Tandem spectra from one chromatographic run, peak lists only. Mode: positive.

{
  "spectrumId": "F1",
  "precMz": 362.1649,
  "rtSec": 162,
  "peak_list": [[263.1041,28],[253.0843,14],[225.0894,55],[212.0792,17],[211.0744,100],[181.0481,88],[165.0901,15],[159.0755,13],[140.0484,20],[137.0596,15]]
}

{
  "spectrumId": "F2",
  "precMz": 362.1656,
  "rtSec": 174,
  "peak_list": [[253.0826,27],[212.0852,22],[181.0495,100],[167.0723,24],[163.0716,22],[161.0955,20],[151.0767,25],[140.0425,20],[137.0580,53],[91.0447,21]]
}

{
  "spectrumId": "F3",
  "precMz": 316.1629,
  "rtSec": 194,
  "peak_list": [[211.0772,4],[134.0674,5],[133.0648,37],[108.0504,9],[107.0491,100],[106.0743,5],[105.0697,20],[103.0550,4]]
}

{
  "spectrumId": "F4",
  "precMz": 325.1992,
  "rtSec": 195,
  "peak_list": [[325.1971,100],[323.1859,15],[181.0480,15],[163.0739,12],[137.0578,13],[131.0479,12],[125.0952,14],[123.0804,11],[109.0697,16],[103.0530,10]]
}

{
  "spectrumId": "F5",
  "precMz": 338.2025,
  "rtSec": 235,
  "peak_list": [[338.2044,100],[291.1537,28],[225.0775,27],[203.1056,27],[175.1121,29],[167.0663,29],[145.1012,29],[135.0806,30],[129.0936,36],[99.0443,28]]
}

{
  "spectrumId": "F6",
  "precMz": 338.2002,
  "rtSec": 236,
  "peak_list": [[338.2004,100],[319.1894,31],[211.0805,25],[171.0849,23],[147.0772,27],[139.0766,25],[119.0840,41],[111.0814,24],[105.0722,49],[93.0704,22]]
}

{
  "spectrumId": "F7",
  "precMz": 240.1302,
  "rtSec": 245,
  "peak_list": [[180.0424,7],[163.0726,10],[135.0804,7],[123.0437,7],[111.0395,8],[106.0372,11],[105.0700,6],[105.0331,100],[91.0527,8],[79.0562,10]]
}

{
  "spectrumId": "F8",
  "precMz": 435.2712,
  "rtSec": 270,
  "peak_list": [[435.2692,100],[433.2527,18],[433.2199,6],[417.2586,5],[333.2012,5],[205.1194,5],[153.0881,4],[125.0936,5],[111.0614,3],[109.1001,3]]
}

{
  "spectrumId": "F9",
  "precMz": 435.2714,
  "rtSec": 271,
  "peak_list": [[435.2703,100],[433.2518,16],[334.1974,6],[249.1491,6],[228.1318,6],[227.1265,5],[215.1008,6],[165.0927,6],[125.0960,10],[121.0632,6]]
}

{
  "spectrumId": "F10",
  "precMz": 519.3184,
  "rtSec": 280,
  "peak_list": [[517.2852,85],[359.2109,57],[335.1831,66],[245.1367,73],[227.1292,100],[217.1449,52],[139.0685,53],[125.0978,83],[109.0987,52],[105.0696,60]]
}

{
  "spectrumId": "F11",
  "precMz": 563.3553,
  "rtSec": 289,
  "peak_list": [[563.3536,100],[561.3421,33],[447.2727,13],[333.1776,10],[285.1830,9],[245.1356,12],[227.1274,13],[199.0923,11],[185.0765,11],[109.0635,10]]
}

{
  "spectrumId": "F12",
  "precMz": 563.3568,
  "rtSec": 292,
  "peak_list": [[563.3558,100],[561.3433,30],[447.2686,14],[407.1982,17],[243.1201,25],[227.1231,15],[217.1955,16],[189.1315,13],[135.0792,14],[125.0951,18]]
}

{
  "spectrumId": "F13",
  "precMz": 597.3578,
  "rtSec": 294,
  "peak_list": [[597.3603,100],[595.3460,17],[579.3475,14],[577.3026,10],[423.1966,17],[227.1265,13],[213.1105,11],[165.0903,9],[151.0768,11],[125.0958,9]]
}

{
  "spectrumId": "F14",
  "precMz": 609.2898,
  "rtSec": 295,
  "peak_list": [[609.2888,100],[607.3247,11],[606.3597,8],[435.2000,11],[423.1975,23],[421.1833,12],[245.1387,9],[227.1297,17],[211.0953,9],[209.0784,16]]
}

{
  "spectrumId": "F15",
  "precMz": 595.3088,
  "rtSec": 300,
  "peak_list": [[595.3075,100],[593.3276,33],[436.1996,17],[409.2180,37],[407.2046,25],[267.1578,14],[227.1300,18],[211.0935,13],[209.0780,18],[125.0972,16]]
}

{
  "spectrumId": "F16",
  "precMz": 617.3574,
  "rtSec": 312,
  "peak_list": [[617.3618,68],[615.3500,41],[615.3062,39],[415.2310,27],[245.1441,35],[227.1272,100],[209.1205,35],[205.1238,30],[135.0804,32],[133.1047,28]]
}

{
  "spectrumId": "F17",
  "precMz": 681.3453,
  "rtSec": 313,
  "peak_list": [[681.3444,100],[494.2444,9],[493.2420,27],[437.2152,19],[353.1386,11],[268.1265,10],[267.1219,26],[189.1134,12],[165.0900,9],[99.0758,9]]
}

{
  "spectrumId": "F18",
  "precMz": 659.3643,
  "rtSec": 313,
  "peak_list": [[471.2566,36],[453.2434,32],[415.2352,20],[397.2229,14],[245.1399,33],[227.1268,100],[189.1133,14],[133.0887,14],[125.0980,22],[97.1000,15]]
}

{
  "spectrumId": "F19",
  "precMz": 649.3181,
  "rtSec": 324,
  "peak_list": [[649.3194,100],[647.3942,18],[647.3411,17],[475.2365,27],[461.2196,14],[423.2051,18],[397.2198,15],[249.1091,27],[227.1346,18],[163.1027,15]]
}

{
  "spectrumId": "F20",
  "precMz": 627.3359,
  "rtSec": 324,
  "peak_list": [[627.3279,26],[625.3193,100],[437.2147,45],[383.2068,24],[227.1259,34],[213.1130,19],[211.0926,25],[189.1118,22],[163.1102,18],[153.1276,13]]
}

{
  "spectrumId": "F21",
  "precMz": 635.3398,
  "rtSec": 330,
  "peak_list": [[635.3400,100],[633.3580,19],[447.2353,19],[429.2335,8],[409.2198,8],[333.1957,10],[249.1073,27],[227.1248,17],[211.0981,11],[183.1034,8]]
}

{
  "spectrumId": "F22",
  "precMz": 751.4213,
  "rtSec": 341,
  "peak_list": [[751.4221,100],[749.4258,23],[473.3118,14],[367.2043,14],[351.2131,25],[293.2010,15],[201.1293,17],[189.1087,14],[184.0725,28],[171.0999,15]]
}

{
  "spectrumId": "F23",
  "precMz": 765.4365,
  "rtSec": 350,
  "peak_list": [[765.4393,100],[763.4266,18],[762.4451,14],[577.3327,16],[437.2176,19],[351.2137,21],[227.1252,19],[184.0738,12],[145.1034,10],[125.0952,15]]
}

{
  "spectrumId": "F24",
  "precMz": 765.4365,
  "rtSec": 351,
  "peak_list": [[765.4395,100],[763.4147,19],[762.4304,14],[577.3339,18],[415.2426,11],[363.1817,12],[293.2227,11],[227.1272,18],[179.1110,10],[148.0908,10]]
}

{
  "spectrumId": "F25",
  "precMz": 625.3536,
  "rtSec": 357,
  "peak_list": [[623.4219,14],[623.0308,40],[622.0302,100],[558.0162,9],[540.0049,24],[409.2216,9],[393.9728,15],[351.9603,11],[227.1262,9],[189.1113,12]]
}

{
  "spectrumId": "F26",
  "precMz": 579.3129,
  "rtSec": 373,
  "peak_list": [[579.3149,100],[577.3342,34],[393.2279,14],[391.2086,21],[371.2487,18],[369.2231,13],[301.1422,19],[209.0773,48],[201.1285,16],[181.0835,15]]
}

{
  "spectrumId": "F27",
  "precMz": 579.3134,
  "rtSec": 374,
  "peak_list": [[579.3138,100],[577.3322,18],[576.3281,8],[392.2139,10],[391.2041,15],[302.1420,9],[301.1396,11],[209.0792,10],[127.1105,11],[115.0762,10]]
}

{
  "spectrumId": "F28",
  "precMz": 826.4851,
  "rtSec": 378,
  "peak_list": [[484.3696,10],[483.3695,42],[314.2749,17],[313.2736,78],[246.1407,9],[245.1379,100],[228.1324,14],[227.1274,100],[189.1125,28],[125.0985,10]]
}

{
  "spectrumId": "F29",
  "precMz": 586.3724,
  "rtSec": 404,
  "peak_list": [[377.2076,9],[284.2653,20],[283.2630,100],[239.1483,6],[177.1114,9],[133.0856,16],[117.0905,7],[89.0598,16],[87.0424,7],[80.0544,7]]
}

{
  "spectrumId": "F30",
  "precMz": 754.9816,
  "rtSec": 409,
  "peak_list": [[752.5241,6],[751.5114,8],[311.2943,10],[284.2666,26],[283.2623,100],[283.1758,5],[221.1402,5],[177.1124,13],[133.0856,21],[89.0584,8]]
}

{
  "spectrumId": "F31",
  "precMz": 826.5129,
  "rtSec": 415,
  "peak_list": [[823.5019,7],[312.2987,11],[311.2929,65],[284.2660,24],[283.2623,100],[283.1743,8],[221.1380,8],[177.1110,21],[133.0860,32],[89.0586,14]]
}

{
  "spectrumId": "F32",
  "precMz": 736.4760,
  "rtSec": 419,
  "peak_list": [[312.2987,6],[311.2931,28],[284.2655,33],[283.2628,100],[283.1757,6],[227.1274,4],[221.1367,5],[177.1131,9],[133.0859,20],[89.0606,10]]
}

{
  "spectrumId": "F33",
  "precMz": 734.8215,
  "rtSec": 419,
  "peak_list": [[312.2977,26],[311.2945,100],[284.2663,31],[283.2633,87],[283.1714,7],[265.1688,8],[221.1379,12],[177.1111,27],[133.0851,27],[89.0592,17]]
}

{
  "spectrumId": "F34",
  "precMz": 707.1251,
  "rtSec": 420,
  "peak_list": [[705.4262,9],[312.2990,7],[311.2929,15],[284.2665,27],[283.2629,100],[283.1714,4],[221.1387,7],[177.1125,13],[133.0852,22],[89.0592,14]]
}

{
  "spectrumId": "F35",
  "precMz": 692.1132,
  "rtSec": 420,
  "peak_list": [[333.1876,5],[311.2936,10],[284.2663,14],[283.2628,100],[283.1781,4],[221.1398,5],[184.0734,4],[177.1122,8],[133.0852,13],[89.0595,6]]
}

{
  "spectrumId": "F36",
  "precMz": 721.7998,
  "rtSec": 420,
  "peak_list": [[313.2992,6],[312.2968,20],[311.2941,100],[283.2625,12],[283.1733,7],[221.1387,6],[177.1122,15],[133.0853,21],[89.0602,10]]
}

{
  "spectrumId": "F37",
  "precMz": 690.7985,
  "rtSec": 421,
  "peak_list": [[569.3137,5],[311.2938,26],[285.2694,6],[284.2651,20],[283.2630,100],[221.1392,5],[177.1116,10],[166.0931,5],[133.0848,22],[89.0592,11]]
}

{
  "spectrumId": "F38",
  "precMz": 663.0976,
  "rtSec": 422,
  "peak_list": [[312.2972,7],[311.2938,16],[284.2649,19],[283.2620,100],[221.1354,6],[177.1115,11],[133.0858,14],[89.0594,10]]
}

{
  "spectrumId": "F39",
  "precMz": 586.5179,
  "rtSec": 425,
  "peak_list": [[349.1801,7],[312.2965,13],[311.2940,66],[284.2640,21],[283.2632,100],[221.1366,9],[177.1126,23],[133.0858,37],[89.0609,7],[81.0674,7]]
}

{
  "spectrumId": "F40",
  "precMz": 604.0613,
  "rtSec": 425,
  "peak_list": [[375.1999,6],[311.2925,42],[284.2638,20],[283.2622,100],[177.1115,15],[149.0932,7],[133.0856,17],[89.0581,12],[87.0432,7],[83.0830,8]]
}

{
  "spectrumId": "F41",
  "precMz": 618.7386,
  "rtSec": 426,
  "peak_list": [[615.4148,47],[558.0153,48],[540.0063,54],[477.9865,35],[475.9960,34],[331.9608,26],[311.2923,100],[283.2619,75],[133.0862,35],[89.0600,27]]
}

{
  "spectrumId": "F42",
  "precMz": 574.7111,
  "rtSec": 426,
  "peak_list": [[314.2767,10],[313.2738,19],[311.2928,20],[284.2685,17],[283.2624,100],[283.1724,12],[265.2460,9],[221.1378,9],[133.0852,14],[89.0602,16]]
}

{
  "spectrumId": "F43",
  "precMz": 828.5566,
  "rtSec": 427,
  "peak_list": [[825.5336,6],[312.2966,9],[311.2945,36],[284.2655,19],[283.2616,100],[283.1743,9],[239.2361,7],[177.1117,19],[133.0859,21],[89.0600,7]]
}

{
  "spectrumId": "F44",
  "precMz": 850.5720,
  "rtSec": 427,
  "peak_list": [[312.2965,18],[311.2918,51],[284.2627,43],[283.2617,100],[275.1993,15],[221.1437,13],[195.1192,17],[133.0858,34],[122.0642,12],[89.0588,16]]
}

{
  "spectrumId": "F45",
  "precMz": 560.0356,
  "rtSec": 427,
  "peak_list": [[333.1872,9],[311.2948,38],[284.2675,22],[283.2614,100],[239.1475,10],[201.1147,8],[188.0999,8],[177.1110,16],[133.0848,20],[89.0583,14]]
}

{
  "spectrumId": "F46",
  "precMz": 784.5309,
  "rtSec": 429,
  "peak_list": [[455.3348,8],[353.2662,13],[312.2989,18],[311.2945,49],[284.2648,25],[283.2629,100],[188.1012,7],[177.1109,25],[133.0848,36],[89.0599,11]]
}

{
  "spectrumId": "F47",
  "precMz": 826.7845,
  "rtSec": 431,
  "peak_list": [[312.2968,28],[311.2942,100],[283.1777,5],[221.1365,8],[177.1127,15],[133.0850,15],[131.0705,5],[89.0598,5]]
}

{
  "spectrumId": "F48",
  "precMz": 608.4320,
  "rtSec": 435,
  "peak_list": [[377.2130,6],[312.3004,11],[311.2952,38],[284.2678,21],[283.2645,100],[177.1134,8],[133.0871,15],[89.0588,9]]
}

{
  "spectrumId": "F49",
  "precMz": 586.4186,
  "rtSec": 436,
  "peak_list": [[377.2175,4],[317.1716,4],[312.2982,5],[311.2948,19],[284.2656,16],[283.2636,100],[177.1129,5],[133.0858,9],[89.0596,10]]
}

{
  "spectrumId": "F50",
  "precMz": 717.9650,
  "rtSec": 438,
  "peak_list": [[312.2975,31],[311.2943,100],[283.1747,6],[221.1385,4],[177.1121,13],[133.0853,15],[89.0597,7]]
}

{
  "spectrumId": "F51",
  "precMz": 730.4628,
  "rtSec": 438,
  "peak_list": [[377.2118,6],[313.2976,7],[312.2976,23],[311.2945,100],[283.1771,7],[227.1290,5],[221.1351,5],[177.1127,12],[133.0848,20],[89.0595,11]]
}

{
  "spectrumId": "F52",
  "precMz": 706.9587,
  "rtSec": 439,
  "peak_list": [[705.4573,7],[312.2988,25],[311.2938,100],[283.2644,6],[283.1750,10],[188.1020,5],[177.1121,21],[166.0909,5],[133.0855,15],[89.0601,6]]
}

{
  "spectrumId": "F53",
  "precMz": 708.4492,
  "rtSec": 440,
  "peak_list": [[708.4498,6],[705.4618,8],[313.2983,10],[312.2995,18],[311.2939,100],[283.1740,7],[249.1557,5],[177.1133,12],[133.0856,21],[89.0591,10]]
}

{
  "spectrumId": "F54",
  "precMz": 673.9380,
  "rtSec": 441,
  "peak_list": [[333.1873,4],[312.2970,22],[311.2939,100],[177.1116,15],[133.0856,17],[89.0595,9]]
}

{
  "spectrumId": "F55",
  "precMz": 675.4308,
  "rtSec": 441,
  "peak_list": [[421.2401,5],[377.2148,5],[313.2998,6],[312.2970,29],[311.2942,100],[283.1766,5],[221.1355,6],[177.1130,18],[133.0861,18],[89.0603,8]]
}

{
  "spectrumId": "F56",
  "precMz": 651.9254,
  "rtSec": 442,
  "peak_list": [[649.4411,5],[421.2395,4],[377.2131,5],[312.2957,18],[311.2935,100],[184.0731,14],[177.1108,9],[133.0849,16],[89.0592,8],[87.0456,4]]
}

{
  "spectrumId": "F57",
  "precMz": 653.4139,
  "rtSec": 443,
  "peak_list": [[651.4444,7],[463.2472,7],[312.2970,32],[311.2934,100],[221.1354,5],[184.0732,15],[177.1132,10],[133.0848,18],[131.0699,5],[89.0597,7]]
}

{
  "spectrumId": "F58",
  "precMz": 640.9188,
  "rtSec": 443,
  "peak_list": [[327.2037,4],[312.2957,21],[311.2933,100],[221.1395,5],[177.1114,12],[133.0851,25],[89.0604,7]]
}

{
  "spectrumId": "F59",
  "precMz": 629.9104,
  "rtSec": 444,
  "peak_list": [[569.2993,4],[377.2122,5],[333.1934,4],[333.1667,5],[312.2973,27],[311.2938,100],[283.1741,8],[177.1115,7],[133.0856,15],[89.0585,11]]
}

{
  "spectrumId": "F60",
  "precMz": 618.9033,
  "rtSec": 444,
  "peak_list": [[558.0157,5],[540.0029,11],[333.1838,5],[312.2962,17],[311.2932,100],[221.1375,4],[177.1118,7],[144.0771,4],[133.0854,17],[89.0580,7]]
}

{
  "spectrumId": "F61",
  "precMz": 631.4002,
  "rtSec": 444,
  "peak_list": [[629.4016,7],[421.2379,6],[377.2162,8],[312.2942,22],[311.2930,100],[283.1761,6],[221.1393,7],[188.1012,11],[177.1109,9],[133.0874,9]]
}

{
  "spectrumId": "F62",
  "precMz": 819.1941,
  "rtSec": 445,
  "peak_list": [[817.5347,4],[421.2438,4],[312.2966,18],[311.2932,100],[309.2768,4],[177.1117,13],[166.0856,5],[133.0858,13]]
}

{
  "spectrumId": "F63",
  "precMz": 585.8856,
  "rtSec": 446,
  "peak_list": [[569.3212,5],[377.2140,8],[334.1911,4],[317.1670,5],[312.3002,15],[311.2938,100],[221.1375,7],[177.1130,11],[133.0854,13],[89.0585,7]]
}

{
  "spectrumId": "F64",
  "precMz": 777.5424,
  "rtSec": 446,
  "peak_list": [[377.2170,7],[313.3016,5],[312.2975,29],[311.2938,100],[309.2782,6],[283.1751,5],[221.1371,6],[177.1116,16],[133.0858,24],[89.0589,10]]
}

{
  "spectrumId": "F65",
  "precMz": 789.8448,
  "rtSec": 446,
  "peak_list": [[312.2974,29],[311.2925,100],[283.2644,5],[221.1398,5],[184.0737,5],[177.1119,11],[166.0906,5],[133.0863,19],[89.0589,5],[87.0444,5]]
}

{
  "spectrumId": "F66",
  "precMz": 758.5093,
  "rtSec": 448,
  "peak_list": [[377.2083,7],[312.2971,23],[311.2941,100],[284.2715,6],[283.2666,10],[184.0738,5],[177.1130,16],[166.0895,9],[133.0853,26],[89.0597,7]]
}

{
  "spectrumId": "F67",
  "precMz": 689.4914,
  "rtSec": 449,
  "peak_list": [[377.2175,28],[375.1974,12],[333.1877,17],[312.2982,19],[311.2939,100],[221.1379,35],[177.1118,68],[133.0861,88],[89.0585,44],[87.0443,14]]
}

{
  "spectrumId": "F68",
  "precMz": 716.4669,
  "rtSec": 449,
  "peak_list": [[716.4596,17],[377.2127,4],[312.2972,23],[311.2942,100],[221.1392,4],[177.1112,11],[133.0860,20],[89.0588,4]]
}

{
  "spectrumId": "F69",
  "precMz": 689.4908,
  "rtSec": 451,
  "peak_list": [[421.2419,6],[333.1906,9],[313.3007,6],[312.2969,30],[311.2937,100],[283.1740,10],[221.1399,10],[177.1117,16],[133.0855,22],[89.0598,15]]
}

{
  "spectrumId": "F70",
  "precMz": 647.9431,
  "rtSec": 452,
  "peak_list": [[377.2123,62],[333.1890,30],[312.2977,33],[311.2928,96],[289.1637,23],[283.1747,19],[221.1355,22],[177.1121,76],[133.0861,100],[89.0594,84]]
}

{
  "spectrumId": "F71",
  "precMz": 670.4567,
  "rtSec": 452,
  "peak_list": [[499.3383,4],[312.2969,21],[311.2933,100],[283.2656,4],[283.1685,6],[199.0957,5],[177.1114,9],[133.0846,19],[95.0839,4],[89.0595,11]]
}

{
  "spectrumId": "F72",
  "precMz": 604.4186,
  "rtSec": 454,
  "peak_list": [[421.2438,17],[377.2131,29],[333.1860,24],[312.2981,36],[311.2948,61],[289.1624,18],[283.1743,23],[177.1111,62],[133.0857,100],[89.0590,70]]
}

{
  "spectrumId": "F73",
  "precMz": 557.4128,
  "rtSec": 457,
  "peak_list": [[421.2395,27],[347.2574,29],[312.2956,44],[311.2940,100],[233.1156,22],[177.1113,41],[133.0860,98],[102.0661,25],[89.0585,65],[87.0445,33]]
}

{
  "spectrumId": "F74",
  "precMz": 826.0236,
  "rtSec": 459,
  "peak_list": [[826.0181,45],[823.5524,25],[423.3083,15],[312.2993,16],[311.2940,100],[283.2620,27],[283.1750,10],[177.1093,10],[144.0767,10],[133.0856,20]]
}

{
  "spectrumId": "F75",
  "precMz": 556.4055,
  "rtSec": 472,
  "peak_list": [[333.1864,9],[313.3072,10],[312.2963,26],[311.2947,100],[233.1147,11],[199.1178,9],[195.1385,10],[193.1185,12],[177.1144,9],[159.1218,8]]
}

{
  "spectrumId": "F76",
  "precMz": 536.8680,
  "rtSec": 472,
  "peak_list": [[315.2768,4],[312.2959,27],[311.2942,100],[311.2383,6],[133.0858,6],[125.0618,4],[95.0844,4]]
}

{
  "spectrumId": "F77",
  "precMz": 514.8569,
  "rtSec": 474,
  "peak_list": [[499.3434,9],[327.2899,14],[313.2698,10],[312.2966,30],[311.2939,100],[245.1420,9],[241.1431,12],[227.1252,12],[149.1835,10],[139.1113,25]]
}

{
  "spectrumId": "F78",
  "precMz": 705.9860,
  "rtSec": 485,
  "peak_list": [[377.2148,27],[312.2975,33],[311.2939,29],[284.2666,24],[283.2623,100],[283.1756,26],[221.1395,28],[177.1127,72],[133.0856,92],[89.0605,37]]
}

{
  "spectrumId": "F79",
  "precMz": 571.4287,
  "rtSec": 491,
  "peak_list": [[569.3115,14],[525.2833,19],[419.2262,15],[377.2168,26],[333.1863,17],[283.1758,19],[221.1368,13],[177.1121,50],[133.0858,100],[89.0589,54]]
}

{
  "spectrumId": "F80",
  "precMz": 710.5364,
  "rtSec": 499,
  "peak_list": [[708.4720,11],[707.4732,14],[321.2605,28],[320.2587,100],[311.2953,14],[283.2614,21],[283.1489,5],[149.0231,5],[124.0395,43],[109.1036,6]]
}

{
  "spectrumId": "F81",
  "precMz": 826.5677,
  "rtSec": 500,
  "peak_list": [[824.5956,28],[823.6025,41],[822.6007,53],[483.3609,18],[377.2157,17],[311.2938,82],[284.2639,35],[283.2628,100],[177.1115,16],[133.0875,33]]
}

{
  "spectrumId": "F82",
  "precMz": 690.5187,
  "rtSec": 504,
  "peak_list": [[690.5176,100],[688.4482,8],[687.4399,12],[397.2209,7],[361.2288,8],[313.2697,10],[311.2928,14],[283.2628,14],[227.1250,21],[171.1014,7]]
}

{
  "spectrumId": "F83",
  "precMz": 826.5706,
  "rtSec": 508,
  "peak_list": [[823.5427,19],[483.3638,20],[397.2195,19],[377.2149,18],[312.2941,20],[311.2934,46],[284.2649,20],[283.2636,100],[239.1476,20],[227.1293,22]]
}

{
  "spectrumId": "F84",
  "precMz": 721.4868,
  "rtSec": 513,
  "peak_list": [[721.4853,100],[719.5059,38],[718.4929,22],[533.3795,18],[437.2150,16],[311.2959,14],[283.2630,16],[228.1282,10],[227.1293,12],[211.0964,13]]
}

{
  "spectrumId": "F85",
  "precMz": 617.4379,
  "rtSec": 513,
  "peak_list": [[617.4392,100],[615.4236,33],[411.3607,18],[361.1971,24],[334.1667,17],[333.1667,65],[307.1867,19],[189.1163,17],[159.1185,22],[109.0975,14]]
}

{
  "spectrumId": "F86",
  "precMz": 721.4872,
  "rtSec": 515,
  "peak_list": [[721.4862,100],[719.5034,44],[718.4929,24],[533.3788,20],[437.2174,13],[312.3008,13],[311.2923,28],[283.2603,33],[227.1280,19],[87.0461,12]]
}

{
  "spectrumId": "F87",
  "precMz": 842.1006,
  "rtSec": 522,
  "peak_list": [[839.6570,36],[839.5651,37],[429.2787,35],[291.2142,35],[283.2622,34],[233.1742,62],[175.1323,61],[131.0696,32],[125.0975,35],[117.0905,100]]
}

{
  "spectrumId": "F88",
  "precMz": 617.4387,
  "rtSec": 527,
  "peak_list": [[617.4385,100],[615.4244,5],[558.5734,2],[363.2111,3],[359.1806,3],[334.1726,5],[333.1658,18],[331.1505,9],[259.1680,2],[179.1046,3]]
}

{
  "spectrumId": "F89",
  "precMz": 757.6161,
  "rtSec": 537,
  "peak_list": [[757.6185,100],[755.5505,5],[755.5028,6],[411.3680,3],[403.2440,3],[401.2282,4],[311.2938,6],[283.2634,10],[195.0699,4],[133.0874,3]]
}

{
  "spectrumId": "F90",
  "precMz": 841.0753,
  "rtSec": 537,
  "peak_list": [[839.5614,34],[513.3157,24],[311.2949,25],[291.2167,26],[233.1740,27],[203.1290,55],[175.1339,43],[145.0917,27],[117.0923,42],[87.0436,100]]
}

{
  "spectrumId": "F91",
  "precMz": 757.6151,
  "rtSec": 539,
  "peak_list": [[757.6162,100],[755.5251,4],[503.2972,5],[501.2843,12],[499.2563,6],[401.2297,5],[312.2972,4],[311.2920,11],[283.2627,7],[119.0863,4]]
}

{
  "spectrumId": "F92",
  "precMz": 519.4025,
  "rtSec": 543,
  "peak_list": [[519.4019,26],[516.3582,5],[264.1637,14],[263.1621,100],[233.1141,4],[133.1003,5],[107.0872,4]]
}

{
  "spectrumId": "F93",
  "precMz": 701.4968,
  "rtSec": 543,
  "peak_list": [[701.4948,100],[699.4800,18],[589.4385,8],[449.2848,8],[445.2496,7],[418.2268,14],[417.2269,41],[415.2051,10],[283.2620,8],[233.0788,8]]
}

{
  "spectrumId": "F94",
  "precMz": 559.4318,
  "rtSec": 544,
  "peak_list": [[559.4297,14],[276.1633,11],[275.1615,100],[261.1461,17]]
}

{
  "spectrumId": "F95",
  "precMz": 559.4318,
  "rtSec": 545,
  "peak_list": [[559.4293,21],[303.1906,5],[276.1656,12],[275.1609,100],[261.1423,9],[193.1246,5]]
}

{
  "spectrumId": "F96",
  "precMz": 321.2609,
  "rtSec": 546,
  "peak_list": [[319.1635,6],[125.0428,12],[124.0393,100],[80.0670,5],[80.0474,8]]
}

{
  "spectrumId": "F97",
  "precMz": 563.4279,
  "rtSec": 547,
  "peak_list": [[563.4280,100],[561.4239,7],[561.3710,6],[560.5262,3],[310.3130,3],[282.2761,3],[279.1534,5],[277.1755,3],[247.0932,3],[135.1152,3]]
}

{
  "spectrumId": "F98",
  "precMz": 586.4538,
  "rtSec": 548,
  "peak_list": [[319.1843,18],[305.1725,100],[301.1501,16],[277.1447,18],[275.1620,26],[273.2546,15],[209.1157,24],[177.1278,16],[159.1161,29],[111.0413,15]]
}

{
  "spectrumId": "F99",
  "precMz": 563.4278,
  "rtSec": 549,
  "peak_list": [[563.4260,100],[561.4464,8],[561.4138,6],[560.4374,5],[310.3087,7],[282.2791,7],[279.1549,4],[161.1354,5],[159.1195,5],[144.8471,5]]
}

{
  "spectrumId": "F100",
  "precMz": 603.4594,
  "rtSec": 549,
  "peak_list": [[603.4617,61],[601.5201,9],[601.4420,15],[347.2267,13],[345.2045,9],[320.1916,26],[319.2280,8],[319.1876,100],[317.1703,25],[233.1130,7]]
}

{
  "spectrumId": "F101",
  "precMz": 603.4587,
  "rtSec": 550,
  "peak_list": [[603.4577,35],[601.5320,12],[601.4451,17],[587.4262,7],[345.2079,6],[320.1915,29],[319.1877,100],[317.1730,18],[313.2743,8],[208.2206,6]]
}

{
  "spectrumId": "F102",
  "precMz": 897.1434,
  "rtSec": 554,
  "peak_list": [[643.3834,13],[475.2967,16],[329.1558,19],[312.2964,29],[311.2939,96],[284.2672,23],[283.2615,100],[233.1752,15],[203.1264,26],[87.0439,37]]
}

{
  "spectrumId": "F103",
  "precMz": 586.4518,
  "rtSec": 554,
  "peak_list": [[333.1973,33],[305.1710,64],[302.1783,53],[301.1757,100],[291.1991,35],[275.1241,45],[209.1186,48],[167.1046,35],[163.1134,34],[123.1185,50]]
}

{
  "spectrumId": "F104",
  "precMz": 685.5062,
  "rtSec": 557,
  "peak_list": [[685.5018,39],[683.4868,13],[431.2774,8],[431.2463,8],[404.2482,6],[402.2322,19],[401.2322,100],[399.2139,10],[317.1720,7],[283.2625,5]]
}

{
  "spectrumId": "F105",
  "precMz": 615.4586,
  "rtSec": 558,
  "peak_list": [[615.4571,46],[613.4395,35],[347.2225,12],[343.2438,16],[333.2060,22],[318.1732,20],[317.1724,100],[301.1405,41],[277.1763,14],[109.0985,13]]
}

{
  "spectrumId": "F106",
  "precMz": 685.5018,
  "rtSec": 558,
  "peak_list": [[685.5003,70],[683.4894,15],[682.5651,8],[403.2456,8],[402.2343,37],[401.2312,100],[399.2106,9],[311.2962,7],[155.1093,7],[149.0938,8]]
}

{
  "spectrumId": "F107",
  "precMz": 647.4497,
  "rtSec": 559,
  "peak_list": [[647.4510,100],[645.4693,97],[391.2073,18],[369.2264,7],[365.2202,5],[363.2149,19],[361.2344,6],[319.1835,7],[307.1127,5],[175.1314,5]]
}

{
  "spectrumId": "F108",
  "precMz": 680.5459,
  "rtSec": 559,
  "peak_list": [[401.2293,25],[362.2389,37],[361.2361,100],[297.1668,32],[279.1586,62],[261.1479,25],[223.1296,26],[209.1168,93],[205.1213,25],[153.0928,50]]
}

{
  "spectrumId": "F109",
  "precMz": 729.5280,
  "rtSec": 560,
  "peak_list": [[729.5248,100],[727.5077,25],[595.4675,12],[574.4471,12],[573.4599,11],[473.2869,12],[447.2584,12],[417.2262,39],[311.2944,15],[261.1465,22]]
}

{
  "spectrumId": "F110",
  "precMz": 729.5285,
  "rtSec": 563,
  "peak_list": [[729.5285,100],[727.5216,29],[726.5986,18],[726.5127,11],[447.2673,12],[445.2570,11],[417.2238,32],[415.2124,13],[261.1502,15],[189.1110,12]]
}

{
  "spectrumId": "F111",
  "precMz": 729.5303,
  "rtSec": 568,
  "peak_list": [[729.5257,100],[727.5100,25],[473.2810,9],[445.2592,10],[418.2278,10],[417.2273,25],[415.2054,9],[361.2307,9],[239.2341,9],[149.0999,7]]
}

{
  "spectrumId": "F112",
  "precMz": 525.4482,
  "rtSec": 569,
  "peak_list": [[525.4479,100],[523.5967,11],[522.5948,7],[341.2537,3],[270.3181,3],[266.9965,3],[239.0803,3],[223.0950,4],[195.1392,3],[176.0197,3]]
}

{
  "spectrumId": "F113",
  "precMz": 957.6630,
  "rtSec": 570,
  "peak_list": [[955.6779,45],[629.4757,45],[573.3625,29],[283.2594,32],[261.1682,29],[255.2314,59],[203.1271,80],[175.1331,29],[145.0875,36],[87.0424,100]]
}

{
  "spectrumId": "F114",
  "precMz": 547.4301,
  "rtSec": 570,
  "peak_list": [[547.4313,17],[545.4332,5],[298.3441,6],[281.1749,4],[264.1639,28],[263.1596,100]]
}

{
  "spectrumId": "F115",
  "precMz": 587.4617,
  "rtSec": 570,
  "peak_list": [[587.4604,17],[585.4418,4],[333.2033,7],[276.1614,12],[275.1610,100],[262.1507,5],[261.1426,11]]
}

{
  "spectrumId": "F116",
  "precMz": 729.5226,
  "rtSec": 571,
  "peak_list": [[729.5236,100],[727.5215,35],[726.5286,19],[726.4798,13],[448.2876,11],[445.2530,14],[418.2245,15],[417.2226,37],[401.2256,14],[283.2638,12]]
}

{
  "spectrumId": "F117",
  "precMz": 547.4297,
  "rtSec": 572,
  "peak_list": [[547.4295,19],[264.1643,15],[263.1604,100],[217.1186,4]]
}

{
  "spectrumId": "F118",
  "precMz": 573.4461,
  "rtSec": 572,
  "peak_list": [[573.4479,41],[571.5028,9],[571.4250,12],[291.1914,36],[263.1596,61],[261.1406,23],[234.1168,25],[233.1134,100],[227.1981,15],[125.0590,9]]
}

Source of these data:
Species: Homo sapiens
Instrument: maXis
Clinical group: transplant recipients, chronic illness
Side: Right
Treatment: immunosuppressant therapy after organ transplant
Method: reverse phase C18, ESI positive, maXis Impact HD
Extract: methanol 100%
Material: face skin swab
Time: clinic visit
Data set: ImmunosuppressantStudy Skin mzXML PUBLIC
